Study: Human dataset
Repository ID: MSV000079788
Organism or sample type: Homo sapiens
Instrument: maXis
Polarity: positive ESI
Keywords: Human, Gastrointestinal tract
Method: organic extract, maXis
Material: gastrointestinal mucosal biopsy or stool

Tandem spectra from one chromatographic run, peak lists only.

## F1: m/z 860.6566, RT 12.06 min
{"x": [93.0759, 121.1156, 146.9917, 147.9954, 150.1482, 184.0835, 603.5629, 604.5604, 655.6019, 656.6031, 675.6594, 677.5801, 678.5898, 801.5775, 802.5848, 802.7455, 803.5970, 860.6558], "RelativeIntensity": [6, 11, 34, 7, 6, 100, 21, 9, 8, 8, 7, 36, 17, 16, 9, 8, 11, 27]}

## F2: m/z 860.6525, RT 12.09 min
{"x": [95.0904, 131.0981, 146.9898, 184.0832, 185.0861, 208.0157, 385.2979, 469.3038, 601.5487, 602.5479, 603.5598, 604.5632, 605.5871, 655.5952, 677.5719, 679.5841, 801.5663, 860.6526], "RelativeIntensity": [5, 6, 15, 100, 5, 5, 6, 5, 6, 6, 10, 7, 5, 7, 16, 6, 11, 15]}

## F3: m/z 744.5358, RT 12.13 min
{"x": [184.0707, 185.0728, 263.2314, 265.2467, 267.2628, 306.2724, 337.2677, 603.5198, 604.5231, 605.5293], "RelativeIntensity": [100, 4, 4, 3, 4, 4, 3, 87, 39, 11]}

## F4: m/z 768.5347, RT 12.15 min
{"x": [184.0703, 185.0735, 341.2978, 627.5188, 628.5226, 629.5343, 630.5369], "RelativeIntensity": [100, 4, 15, 24, 12, 16, 4]}

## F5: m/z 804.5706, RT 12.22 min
{"x": [146.9866, 184.0795, 185.0831, 621.4998, 622.5025, 745.4938, 746.4987, 804.5717], "RelativeIntensity": [10, 100, 7, 16, 6, 8, 4, 11]}

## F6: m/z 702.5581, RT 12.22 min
{"x": [109.1049, 121.1060, 135.1260, 139.1161, 165.1694, 184.0773, 265.2589, 266.2881, 279.2752, 292.3051, 311.2671, 313.2832, 314.2906, 339.2983, 340.3013, 364.2723, 390.2866, 563.5518], "RelativeIntensity": [6, 7, 17, 6, 7, 35, 8, 12, 8, 6, 7, 21, 9, 100, 17, 11, 7, 16]}

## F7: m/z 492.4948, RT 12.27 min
{"x": [108.9591, 121.8981, 184.0821, 184.1020, 224.2458, 225.0574, 236.2460, 236.2953, 237.2539, 252.2777, 254.2575, 256.2805, 264.2790, 265.2977, 282.1487, 282.2875, 282.3490, 419.2940], "RelativeIntensity": [11, 12, 18, 8, 22, 10, 100, 9, 28, 22, 15, 9, 42, 11, 9, 16, 10, 8]}

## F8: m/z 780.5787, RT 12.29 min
{"x": [146.9888, 184.0816, 185.0846, 575.5223, 576.5258, 597.5057, 598.5080, 721.5033, 722.5055, 780.5784], "RelativeIntensity": [24, 100, 4, 8, 4, 14, 7, 12, 6, 16]}

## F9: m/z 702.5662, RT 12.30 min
{"x": [121.1082, 135.1224, 149.1404, 184.0815, 247.2510, 266.2948, 279.2779, 311.2726, 312.2691, 313.2858, 314.2865, 339.3007, 339.3620, 340.3060, 364.2751, 438.3091, 561.5369, 563.5584], "RelativeIntensity": [7, 8, 9, 10, 9, 15, 10, 8, 6, 37, 10, 100, 7, 17, 12, 6, 9, 13]}

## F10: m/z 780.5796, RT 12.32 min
{"x": [146.9886, 184.0817, 185.0859, 387.3054, 575.5244, 576.5280, 597.5070, 598.5134, 721.5043, 722.5073, 780.5801], "RelativeIntensity": [26, 100, 5, 4, 8, 3, 17, 8, 13, 7, 19]}

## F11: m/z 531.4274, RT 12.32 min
{"x": [51.0422, 66.0813, 101.0054, 101.0413, 105.0056, 106.0109, 139.1273, 153.0561, 159.0193, 169.2023, 177.0259, 179.0241, 253.2878, 256.2353, 273.1962, 292.2482, 345.2231, 363.2381], "RelativeIntensity": [12, 13, 8, 11, 100, 9, 9, 10, 10, 10, 10, 10, 9, 13, 10, 11, 30, 10]}

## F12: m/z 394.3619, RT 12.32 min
{"x": [119.0924, 133.0934, 134.1033, 135.1023, 147.1217, 184.0827, 189.0138, 191.0278, 209.0961, 266.3271, 282.1425, 282.2293, 298.1360, 322.2655, 323.2746, 351.2086, 351.4098, 394.3619], "RelativeIntensity": [1, 1, 15, 1, 1, 2, 1, 1, 1, 1, 1, 1, 1, 3, 5, 1, 1, 100]}

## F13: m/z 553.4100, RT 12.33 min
{"x": [195.0267, 225.0250, 256.2718, 263.2099, 264.2806, 265.2633, 282.2915, 283.2942, 300.3039, 312.1791, 313.1929, 314.2032, 315.1902, 318.3161, 352.1629, 520.5215, 538.5402, 553.4070], "RelativeIntensity": [8, 8, 11, 27, 12, 12, 22, 9, 66, 12, 100, 21, 19, 8, 8, 9, 33, 41]}

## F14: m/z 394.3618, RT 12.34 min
{"x": [106.0665, 134.0699, 134.1032, 135.1101, 136.1030, 176.8129, 184.0847, 197.0333, 212.1019, 265.2836, 282.2368, 301.2331, 322.2624, 323.2721, 343.0315, 352.3644, 390.2377, 394.3624], "RelativeIntensity": [1, 2, 17, 6, 2, 2, 2, 2, 2, 2, 2, 2, 3, 6, 2, 2, 2, 100]}

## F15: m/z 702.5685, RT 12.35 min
{"x": [121.1084, 123.1201, 149.1400, 184.0831, 247.2537, 265.2610, 266.2725, 279.2807, 311.2697, 313.2843, 337.2859, 339.3023, 340.3069, 364.2748, 365.2838, 390.2955, 563.5630, 564.5624], "RelativeIntensity": [9, 8, 9, 11, 12, 14, 10, 9, 9, 31, 9, 100, 24, 20, 8, 8, 23, 6]}

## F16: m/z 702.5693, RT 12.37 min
{"x": [121.1085, 135.1234, 137.1375, 163.1586, 184.0818, 266.2900, 279.2798, 311.2708, 312.2729, 313.2849, 314.2932, 337.2890, 339.3032, 340.3068, 364.2746, 438.3089, 561.5443, 563.5558], "RelativeIntensity": [12, 8, 11, 7, 19, 13, 24, 11, 7, 35, 14, 7, 100, 23, 17, 7, 8, 12]}

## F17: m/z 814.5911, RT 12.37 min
{"x": [146.9887, 184.0820, 185.0852, 606.5767, 627.5574, 628.5579, 629.5733, 630.5771, 751.5583, 752.5558, 810.6248, 811.6304, 812.6384], "RelativeIntensity": [9, 100, 11, 3, 4, 4, 21, 11, 3, 5, 3, 6, 5]}

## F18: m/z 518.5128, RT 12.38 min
{"x": [166.0422, 184.0899, 188.9922, 250.2663, 253.8801, 256.2825, 262.2630, 263.2667, 264.2833, 279.1161, 280.2746, 281.2841, 282.0629, 282.2819, 423.1753, 441.8395, 459.2731, 501.1548], "RelativeIntensity": [12, 11, 10, 9, 9, 28, 100, 34, 22, 11, 50, 10, 8, 9, 9, 9, 10, 9]}

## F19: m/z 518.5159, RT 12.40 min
{"x": [118.0564, 124.9178, 125.0067, 164.9920, 168.1836, 184.0833, 234.2408, 250.2629, 252.2814, 256.2784, 262.2650, 263.2666, 280.2772, 418.3462, 461.2799, 516.3656, 516.5011, 518.5134], "RelativeIntensity": [10, 10, 8, 10, 8, 11, 10, 18, 10, 17, 100, 22, 43, 11, 9, 9, 9, 9]}

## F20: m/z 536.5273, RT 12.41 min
{"x": [250.2644, 256.2745, 262.2654, 263.2682, 264.2813, 280.2767], "RelativeIntensity": [9, 5, 100, 19, 12, 20]}

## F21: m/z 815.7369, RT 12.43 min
{"x": [125.0074, 146.9894, 184.0837, 185.0866, 629.5806, 630.5846, 631.5875, 633.6116, 812.6439], "RelativeIntensity": [3, 4, 100, 8, 24, 11, 4, 3, 4]}

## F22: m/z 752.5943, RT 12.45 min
{"x": [107.0919, 121.1081, 133.1085, 135.1249, 155.0171, 163.1590, 184.0847, 203.1910, 294.3301, 307.3163, 361.2927, 362.2954, 363.3075, 364.3078, 389.3235, 392.3118, 393.3156, 613.5845], "RelativeIntensity": [7, 7, 7, 9, 9, 8, 19, 15, 17, 16, 100, 22, 73, 9, 8, 34, 9, 7]}

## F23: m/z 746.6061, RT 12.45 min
{"x": [109.1087, 123.1234, 184.0835, 185.0864, 265.2661, 267.2831, 306.2932, 308.3122, 341.3223, 603.5630, 604.5656, 605.5787, 606.5820, 607.5860], "RelativeIntensity": [4, 3, 100, 6, 5, 4, 5, 4, 4, 51, 26, 67, 28, 12]}

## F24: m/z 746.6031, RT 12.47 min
{"x": [95.0912, 109.1073, 111.1235, 135.1239, 149.1391, 184.0830, 185.0851, 247.2553, 265.2662, 267.2806, 308.3114, 339.3053, 341.3202, 603.5613, 604.5634, 605.5772, 606.5804, 607.5813], "RelativeIntensity": [6, 5, 4, 4, 4, 100, 8, 5, 8, 4, 9, 4, 6, 51, 26, 83, 39, 10]}

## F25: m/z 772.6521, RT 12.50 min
{"x": [184.0832, 185.0873, 339.3062, 629.5775, 630.5813, 631.5818, 633.6106, 772.6570], "RelativeIntensity": [100, 9, 4, 23, 11, 4, 4, 6]}

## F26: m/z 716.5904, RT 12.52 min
{"x": [51.8985, 95.0909, 111.1288, 149.1434, 165.1735, 183.9744, 184.0824, 265.2635, 293.2999, 325.2949, 327.3052, 339.3054, 339.3552, 340.3053, 378.2935, 575.5380, 577.5500, 579.5623], "RelativeIntensity": [6, 7, 7, 6, 11, 7, 100, 9, 6, 6, 10, 33, 6, 25, 13, 9, 12, 9]}

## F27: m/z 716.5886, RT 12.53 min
{"x": [139.1190, 152.1583, 166.1788, 184.0828, 289.1625, 291.2925, 293.2928, 308.3172, 339.3052, 340.3092, 341.3140, 378.2858, 575.5636, 576.5648, 577.5389, 578.5498, 579.5590, 716.5952], "RelativeIntensity": [8, 7, 8, 100, 7, 7, 12, 11, 62, 10, 10, 11, 8, 16, 24, 11, 18, 8]}

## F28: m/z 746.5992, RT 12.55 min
{"x": [95.0917, 109.1070, 121.1084, 125.0061, 135.1235, 184.0823, 185.0850, 265.2632, 267.2791, 308.3070, 339.3055, 341.3193, 603.5578, 604.5614, 605.5748, 606.5771, 607.5792], "RelativeIntensity": [3, 9, 3, 4, 4, 100, 6, 9, 6, 9, 4, 4, 23, 8, 80, 39, 8]}

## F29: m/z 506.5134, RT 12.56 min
{"x": [93.0768, 121.1078, 218.1199, 238.2683, 250.2637, 251.2713, 252.2426, 252.2728, 264.2805, 268.2755, 268.3282, 269.2784, 282.2919, 363.2999, 368.3375, 371.8288, 390.2586, 391.2409], "RelativeIntensity": [7, 7, 7, 5, 100, 11, 6, 6, 31, 18, 6, 16, 5, 5, 6, 6, 6, 6]}

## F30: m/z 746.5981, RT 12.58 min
{"x": [95.0906, 109.1063, 123.1230, 184.0820, 185.0847, 265.2633, 267.2801, 308.3093, 339.3040, 341.3217, 603.5576, 604.5593, 605.5733, 606.5768, 607.5793], "RelativeIntensity": [3, 4, 3, 77, 4, 7, 5, 5, 4, 4, 19, 9, 100, 36, 8]}

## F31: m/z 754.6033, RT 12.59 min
{"x": [119.0918, 121.1058, 135.1252, 149.1399, 184.0823, 203.1875, 269.2397, 294.3263, 307.3146, 361.2882, 362.2942, 363.3037, 364.3063, 392.3087, 393.3085, 611.5624, 613.5837, 614.5820], "RelativeIntensity": [5, 5, 5, 5, 100, 8, 5, 8, 13, 33, 10, 58, 13, 21, 5, 5, 7, 5]}

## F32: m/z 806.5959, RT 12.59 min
{"x": [146.9893, 184.0822, 185.0826, 361.2833, 385.2876, 601.5392, 602.5451, 603.5532, 605.5720, 623.5239, 624.5280, 625.5285, 627.5547, 747.5179, 748.5245, 749.5278, 751.5556, 806.5944], "RelativeIntensity": [34, 100, 4, 6, 5, 10, 6, 5, 5, 21, 11, 4, 7, 18, 6, 7, 8, 27]}

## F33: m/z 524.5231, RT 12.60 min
{"x": [95.0871, 104.1124, 184.0840, 236.2486, 237.2534, 238.2626, 250.2637, 251.2660, 252.2757, 264.2791, 265.2802, 268.2737, 269.2805, 476.4977], "RelativeIntensity": [4, 3, 5, 4, 4, 16, 100, 19, 6, 23, 4, 15, 4, 3]}

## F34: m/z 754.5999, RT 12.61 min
{"x": [95.0898, 105.0747, 107.0902, 119.0913, 145.1069, 155.0168, 173.1411, 184.0811, 269.2343, 294.3282, 307.3125, 332.3117, 361.2854, 362.2891, 363.3024, 364.3058, 392.3077, 613.5740], "RelativeIntensity": [4, 5, 8, 5, 5, 5, 5, 100, 5, 9, 12, 5, 34, 10, 64, 21, 19, 5]}

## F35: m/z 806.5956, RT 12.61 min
{"x": [146.9872, 184.0815, 185.0841, 265.2615, 361.2885, 601.5386, 602.5382, 603.5325, 605.5683, 623.5215, 624.5259, 625.5305, 627.5524, 747.5215, 748.5193, 749.5205, 751.5430, 806.5967], "RelativeIntensity": [42, 100, 6, 4, 4, 10, 4, 4, 6, 10, 6, 9, 9, 12, 6, 7, 10, 11]}

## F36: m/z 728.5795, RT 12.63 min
{"x": [123.1234, 133.1049, 149.1386, 263.2490, 265.2635, 294.3293, 307.3102, 308.3128, 337.2846, 338.2884, 339.2986, 340.3049, 363.3014, 390.2869, 392.3056, 393.3141, 587.5553, 589.5735], "RelativeIntensity": [5, 7, 5, 7, 5, 10, 8, 5, 100, 20, 17, 8, 13, 5, 21, 8, 8, 12]}

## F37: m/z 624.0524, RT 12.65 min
{"x": [331.9661, 413.9883, 456.0032, 478.0026, 540.0228, 558.0312, 622.0483, 624.0502], "RelativeIntensity": [3, 3, 4, 8, 17, 4, 100, 6]}

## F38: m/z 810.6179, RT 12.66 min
{"x": [125.0038, 146.9870, 184.0791, 185.0841, 186.0821, 605.5603, 624.5180, 625.5444, 627.5466, 628.5530, 629.5555, 751.5436, 752.5456, 806.5786, 810.6165], "RelativeIntensity": [4, 21, 100, 4, 4, 7, 4, 4, 8, 6, 4, 8, 3, 4, 10]}

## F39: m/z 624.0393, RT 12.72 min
{"x": [455.9951, 475.9988, 477.9957, 540.0123, 558.0242, 622.0368, 624.0444], "RelativeIntensity": [3, 4, 6, 11, 4, 100, 3]}

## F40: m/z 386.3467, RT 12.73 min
{"x": [107.0869, 121.0452, 149.1549, 181.0732, 191.1465, 229.1227, 244.1716, 259.0683, 283.2118, 285.1784, 297.1612, 300.2497, 317.2154, 343.2472, 370.3026, 371.3223, 373.3335, 386.3469], "RelativeIntensity": [8, 11, 9, 9, 13, 11, 8, 9, 12, 10, 9, 8, 9, 11, 17, 13, 9, 100]}

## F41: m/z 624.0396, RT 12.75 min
{"x": [393.9733, 477.9908, 540.0092, 558.0183, 622.0343], "RelativeIntensity": [4, 5, 13, 6, 100]}

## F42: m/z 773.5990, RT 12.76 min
{"x": [83.9870, 149.1324, 151.1588, 152.0718, 184.0752, 185.0798, 193.1984, 264.2824, 293.2867, 327.2904, 341.3075, 363.2913, 605.5755, 629.5551, 630.5568, 631.5637, 632.5691, 773.5908], "RelativeIntensity": [4, 4, 4, 3, 100, 5, 3, 4, 4, 3, 5, 5, 4, 11, 4, 12, 9, 5]}

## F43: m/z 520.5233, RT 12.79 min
{"x": [252.2762, 264.2764, 265.2790, 282.2865, 283.2878], "RelativeIntensity": [11, 100, 19, 13, 3]}

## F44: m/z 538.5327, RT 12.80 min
{"x": [252.2762, 264.2778, 265.2798, 282.2875, 283.2909], "RelativeIntensity": [12, 100, 21, 17, 3]}

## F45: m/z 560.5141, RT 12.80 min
{"x": [161.1053, 167.1481, 187.1031, 253.0819, 339.2453, 341.2400, 346.1227, 347.2926, 353.2931, 370.7003, 403.2542, 459.9778, 514.4957, 515.3347, 550.8901, 557.7229, 558.5212, 560.5153], "RelativeIntensity": [3, 4, 2, 2, 2, 2, 3, 2, 2, 3, 2, 2, 2, 2, 3, 3, 2, 100]}

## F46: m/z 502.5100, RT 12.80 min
{"x": [125.1397, 139.0082, 148.1945, 149.0476, 160.1278, 191.1763, 235.0182, 264.0092, 264.2760, 265.2785, 339.2343, 343.1557, 347.2959, 361.2885, 403.2462, 455.4275, 459.2533, 499.3911], "RelativeIntensity": [5, 5, 5, 5, 5, 6, 10, 8, 100, 25, 4, 6, 5, 6, 7, 8, 5, 9]}

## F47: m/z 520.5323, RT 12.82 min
{"x": [252.2792, 264.2801, 265.2832, 282.2908], "RelativeIntensity": [11, 100, 19, 14]}

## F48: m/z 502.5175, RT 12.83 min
{"x": [91.9256, 121.1096, 147.0853, 199.0334, 210.1092, 264.2784, 264.8500, 265.2849, 266.2936, 282.2896, 331.2057, 355.1986, 361.2936, 363.2837, 389.3862, 427.4057, 499.3669, 502.5124], "RelativeIntensity": [8, 6, 5, 6, 7, 100, 5, 16, 8, 6, 6, 6, 5, 7, 7, 5, 5, 12]}

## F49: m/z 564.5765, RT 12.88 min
{"x": [250.2727, 262.2721, 263.2750, 264.2869, 265.2937, 280.2830, 281.2867, 284.3124, 528.5599, 546.5673], "RelativeIntensity": [13, 100, 24, 26, 4, 24, 3, 3, 4, 6]}

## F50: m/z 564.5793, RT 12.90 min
{"x": [250.2738, 252.2885, 262.2757, 263.2792, 264.2903, 265.2946, 280.2876, 281.2910, 282.3025, 546.5687, 547.5782], "RelativeIntensity": [17, 6, 100, 18, 41, 12, 17, 6, 7, 4, 3]}

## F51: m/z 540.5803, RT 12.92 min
{"x": [240.2921, 247.2589, 252.2907, 254.3093, 256.2870, 257.2910, 264.2922, 265.2952, 266.3087, 267.3121, 282.3022, 284.3201, 285.3243, 302.3329, 504.5539, 522.5678, 523.5691, 524.5718], "RelativeIntensity": [6, 4, 12, 4, 29, 7, 100, 20, 33, 12, 11, 43, 12, 7, 6, 33, 15, 4]}

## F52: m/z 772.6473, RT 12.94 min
{"x": [164.0224, 184.0899, 185.0876, 201.9985, 205.2122, 302.2868, 308.3163, 337.3065, 341.3344, 351.9746, 377.3432, 387.3519, 442.2695, 628.5794, 629.6165, 631.6115, 632.6282, 770.6255], "RelativeIntensity": [10, 100, 15, 8, 8, 9, 8, 9, 9, 13, 8, 8, 10, 11, 9, 18, 29, 8]}

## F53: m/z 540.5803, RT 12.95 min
{"x": [109.1115, 123.1288, 254.3057, 256.2857, 257.2883, 264.2903, 265.2954, 266.3073, 267.3112, 284.3192, 285.3228, 286.3257, 302.3314, 504.5563, 522.5677, 523.5710, 524.5753, 540.5770], "RelativeIntensity": [5, 4, 11, 64, 9, 17, 6, 59, 13, 94, 16, 4, 12, 15, 100, 34, 6, 5]}

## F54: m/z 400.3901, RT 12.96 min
{"x": [93.0789, 121.1108, 123.1252, 136.9920, 141.1104, 148.1260, 172.1465, 184.0937, 263.1053, 264.2880, 273.2089, 274.8245, 285.2829, 289.1808, 358.2486, 384.3552, 384.8593, 400.3909], "RelativeIntensity": [9, 10, 12, 11, 12, 10, 11, 9, 9, 19, 10, 10, 9, 10, 14, 10, 12, 100]}

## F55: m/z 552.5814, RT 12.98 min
{"x": [135.1280, 256.2866, 264.2905, 266.3064, 278.3086, 279.3111, 282.3022, 296.3205, 297.3235, 534.5679], "RelativeIntensity": [4, 4, 10, 18, 100, 24, 3, 12, 4, 4]}

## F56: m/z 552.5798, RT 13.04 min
{"x": [250.2756, 252.2912, 253.2934, 264.2918, 265.2946, 270.3011, 278.3080, 282.3042, 283.3061, 296.3211, 534.5726], "RelativeIntensity": [14, 12, 4, 100, 19, 4, 10, 22, 3, 5, 5]}

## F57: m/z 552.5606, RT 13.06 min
{"x": [236.2501, 250.2650, 251.2690, 252.2814, 253.2900, 264.2819, 265.2849, 268.2734, 278.2966, 282.2959, 283.3032, 516.5404, 534.5507], "RelativeIntensity": [4, 11, 4, 12, 3, 100, 18, 3, 5, 12, 4, 4, 6]}

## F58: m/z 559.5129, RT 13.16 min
{"x": [97.1039, 205.0910, 209.8177, 238.1267, 255.1086, 280.2671, 295.1617, 322.2713, 363.2262, 391.2856, 418.0000, 443.2707, 469.2874, 504.1717, 506.3387, 557.1713, 557.4320, 559.5119], "RelativeIntensity": [4, 6, 4, 3, 3, 4, 3, 4, 5, 4, 4, 3, 3, 6, 3, 4, 5, 100]}

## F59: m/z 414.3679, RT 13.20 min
{"x": [104.0419, 111.0496, 123.1183, 133.0645, 135.1154, 247.1828, 288.1783, 302.2173, 303.0368, 309.1574, 311.2124, 315.1417, 370.2639, 397.2011, 397.2566, 412.3506, 412.4663, 414.3691], "RelativeIntensity": [9, 10, 13, 11, 12, 9, 8, 9, 8, 8, 10, 9, 8, 8, 9, 16, 8, 100]}

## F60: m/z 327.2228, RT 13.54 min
{"x": [115.9630, 147.1093, 155.1048, 159.1111, 186.2183, 191.1060, 197.1306, 211.1092, 227.1547, 234.0822, 243.1737, 251.9019, 256.2584, 271.1616, 280.0997, 311.0364, 325.2043, 327.2244], "RelativeIntensity": [19, 9, 9, 9, 23, 10, 8, 10, 9, 10, 9, 9, 15, 8, 8, 8, 26, 100]}

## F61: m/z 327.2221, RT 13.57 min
{"x": [107.0503, 109.0772, 124.0910, 135.0417, 137.9725, 148.0256, 148.1151, 165.1163, 174.1297, 210.0849, 215.8849, 232.0821, 240.8758, 258.2826, 299.2073, 325.2013, 325.3742, 327.2230], "RelativeIntensity": [10, 8, 9, 8, 11, 9, 8, 8, 11, 8, 8, 8, 9, 10, 9, 17, 11, 100]}

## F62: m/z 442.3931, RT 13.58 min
{"x": [151.1422, 153.0887, 163.0158, 191.1757, 259.9689, 270.3029, 324.2243, 324.2744, 327.2212, 352.1829, 378.7982, 382.3035, 396.2489, 401.1865, 411.0565, 426.6733, 427.3731, 442.3936], "RelativeIntensity": [7, 7, 7, 7, 7, 6, 6, 7, 6, 7, 6, 6, 10, 7, 9, 6, 11, 100]}

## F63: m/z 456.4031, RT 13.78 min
{"x": [109.0968, 172.1260, 178.1136, 191.1020, 193.1273, 275.1349, 289.2414, 304.2203, 351.7202, 397.3570, 408.3240, 417.1961, 419.4118, 424.1062, 438.1881, 441.3812, 454.3624, 456.4023], "RelativeIntensity": [7, 13, 6, 6, 7, 7, 6, 6, 8, 6, 6, 10, 8, 5, 5, 9, 8, 100]}

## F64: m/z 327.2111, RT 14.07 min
{"x": [97.0244, 114.0891, 124.0821, 158.9547, 163.1191, 186.1318, 186.2133, 211.0984, 218.9121, 223.1378, 233.8909, 243.8842, 256.2488, 260.1197, 283.1780, 325.1960, 325.2441, 327.2109], "RelativeIntensity": [8, 9, 9, 9, 11, 8, 22, 8, 8, 8, 14, 10, 9, 8, 9, 11, 8, 100]}

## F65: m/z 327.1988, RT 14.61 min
{"x": [126.9591, 165.1017, 167.0279, 180.8399, 184.1830, 201.1069, 210.8613, 217.8629, 230.8451, 233.8720, 235.1273, 251.1108, 252.8968, 254.1279, 261.8757, 289.3182, 310.0150, 327.2000], "RelativeIntensity": [20, 10, 10, 11, 10, 10, 13, 16, 11, 12, 10, 10, 10, 10, 9, 10, 9, 100]}

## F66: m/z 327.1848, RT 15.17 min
{"x": [115.9530, 116.9584, 117.9444, 118.0351, 118.9524, 155.0648, 158.9374, 184.1891, 208.2645, 215.8606, 217.8560, 219.8785, 222.8475, 233.9124, 243.8499, 261.8657, 303.0567, 327.1857], "RelativeIntensity": [9, 9, 8, 10, 7, 9, 8, 8, 7, 12, 7, 8, 13, 10, 7, 11, 8, 100]}

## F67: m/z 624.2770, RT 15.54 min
{"x": [125.9739, 151.9433, 167.9738, 267.8983, 291.8843, 329.9066, 351.9053, 351.9772, 414.9294, 415.9016, 467.5495, 477.9078, 517.9089, 557.9199, 558.9720, 565.0598, 621.9263, 624.2811], "RelativeIntensity": [13, 7, 7, 9, 7, 7, 9, 10, 7, 8, 6, 12, 9, 7, 6, 8, 100, 8]}

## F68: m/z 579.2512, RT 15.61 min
{"x": [174.9577, 184.0402, 199.0583, 241.0011, 304.1065, 315.1368, 343.6790, 367.0827, 392.1932, 443.0646, 488.8290, 490.0911, 511.1291, 524.3618, 576.4615, 577.2226, 577.2731, 579.2529], "RelativeIntensity": [7, 9, 8, 7, 6, 9, 6, 7, 10, 8, 9, 8, 8, 6, 7, 7, 7, 100]}

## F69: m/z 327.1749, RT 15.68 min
{"x": [109.0822, 117.9385, 159.0902, 186.1887, 189.9900, 194.8377, 197.0682, 209.0732, 215.8565, 220.8313, 230.8432, 233.8576, 234.8648, 242.8282, 243.8430, 251.8812, 325.1942, 327.1743], "RelativeIntensity": [11, 10, 12, 15, 11, 15, 9, 9, 18, 15, 9, 20, 12, 11, 33, 10, 10, 100]}

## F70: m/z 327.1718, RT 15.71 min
{"x": [115.9426, 116.9559, 117.9410, 152.0755, 175.0795, 192.8340, 204.1004, 204.8285, 210.1645, 215.8493, 233.8583, 234.8519, 238.8414, 245.8388, 251.8668, 269.1346, 325.1564, 327.1714], "RelativeIntensity": [10, 10, 11, 10, 10, 10, 10, 10, 11, 21, 36, 16, 15, 10, 11, 10, 14, 100]}

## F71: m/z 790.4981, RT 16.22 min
{"x": [95.0792, 111.1093, 121.0929, 135.1081, 155.0028, 184.0612, 185.0634, 265.2338, 339.2634, 341.2808, 352.2599, 354.2744, 603.4895, 604.4914, 605.5053, 606.5063, 607.5127, 788.5541], "RelativeIntensity": [4, 4, 6, 8, 4, 100, 9, 7, 5, 8, 7, 4, 5, 5, 92, 46, 9, 9]}

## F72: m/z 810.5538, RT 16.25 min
{"x": [124.9949, 146.9754, 184.0645, 185.0684, 207.9885, 605.5159, 606.5192, 627.4977, 628.5045, 751.4798, 752.4844, 810.5513], "RelativeIntensity": [4, 16, 100, 4, 45, 11, 4, 14, 4, 10, 4, 18]}

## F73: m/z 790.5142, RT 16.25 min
{"x": [184.0647, 185.0672, 247.2294, 265.2407, 352.2669, 605.5163, 606.5195, 607.5240, 788.5740], "RelativeIntensity": [100, 10, 3, 3, 5, 46, 17, 4, 9]}

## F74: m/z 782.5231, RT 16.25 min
{"x": [146.9753, 184.0645, 185.0672, 265.2393, 361.2515, 389.2836, 441.2103, 467.2303, 577.4852, 578.4930, 579.5001, 599.4677, 600.4708, 601.4777, 723.4525, 724.4542, 725.4567, 782.5235], "RelativeIntensity": [100, 62, 5, 8, 4, 8, 7, 5, 38, 8, 4, 54, 20, 9, 44, 27, 7, 78]}
